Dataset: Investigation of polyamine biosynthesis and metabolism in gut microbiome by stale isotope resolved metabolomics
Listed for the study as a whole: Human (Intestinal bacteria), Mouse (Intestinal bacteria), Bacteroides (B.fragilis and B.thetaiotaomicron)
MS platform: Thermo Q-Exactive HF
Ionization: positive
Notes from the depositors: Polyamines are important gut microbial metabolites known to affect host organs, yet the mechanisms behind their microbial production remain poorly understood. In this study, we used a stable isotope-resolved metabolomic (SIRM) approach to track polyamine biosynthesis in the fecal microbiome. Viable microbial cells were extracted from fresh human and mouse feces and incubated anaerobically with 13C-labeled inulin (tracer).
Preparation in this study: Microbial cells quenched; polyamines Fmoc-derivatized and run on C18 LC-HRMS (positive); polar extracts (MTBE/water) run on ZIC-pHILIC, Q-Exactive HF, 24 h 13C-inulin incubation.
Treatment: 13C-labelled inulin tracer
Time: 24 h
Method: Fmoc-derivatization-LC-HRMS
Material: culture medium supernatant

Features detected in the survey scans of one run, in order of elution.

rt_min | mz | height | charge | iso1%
22.10 | 114.956 | 6.5e5 | - | -
22.10 | 112.967 | 6.3e5 | - | -
22.11 | 279.159 | 2.6e6 | - | -
22.11 | 171.149 | 2.5e6 | 1 | 11
22.11 | 136.021 | 1.7e6 | - | -
22.11 | 95.086 | 1.1e6 | 1 | 10
22.11 | 114.091 | 2.2e6 | - | -
22.11 | 115.112 | 1.8e6 | - | -
22.11 | 83.086 | 1.5e6 | 1 | 9
22.11 | 214.089 | 1.1e6 | 1 | 12
22.11 | 143.106 | 5.0e5 | - | -
22.12 | 116.053 | 3.0e6 | 1 | 3
22.12 | 101.096 | 2.3e6 | - | -
22.12 | 99.513 | 1.9e6 | - | -
22.12 | 85.065 | 1.5e6 | 1 | 7
22.12 | 80.050 | 7.2e5 | - | -
22.12 | 75.027 | 5.7e5 | - | -
22.12 | 149.977 | 5.6e5 | - | -
22.12 | 111.081 | 5.1e5 | - | -
22.13 | 87.081 | 1.4e6 | - | -
22.13 | 224.063 | 1.3e6 | - | -
22.13 | 117.091 | 5.3e5 | - | -
22.16 | 92.062 | 1.2e6 | - | -
22.16 | 181.064 | 9.3e5 | - | -
22.16 | 123.117 | 8.5e5 | - | -
22.16 | 87.045 | 8.0e5 | - | -
22.16 | 106.078 | 5.9e5 | 1 | 11
22.16 | 85.040 | 5.3e5 | - | -
22.17 | 111.117 | 1.1e6 | - | -
22.17 | 121.065 | 7.3e5 | - | -
22.17 | 130.966 | 1.5e6 | - | -
22.17 | 113.096 | 8.1e5 | - | -
22.17 | 123.044 | 7.8e5 | - | -
22.24 | 113.964 | 2.7e6 | - | -
22.24 | 121.101 | 2.6e6 | 1 | 10
22.24 | 116.053 | 2.6e6 | - | -
22.24 | 171.149 | 2.4e6 | 1 | 10
22.24 | 114.091 | 2.2e6 | 1 | 7
22.24 | 139.111 | 1.6e6 | 1 | 9
22.24 | 107.086 | 1.6e6 | - | -
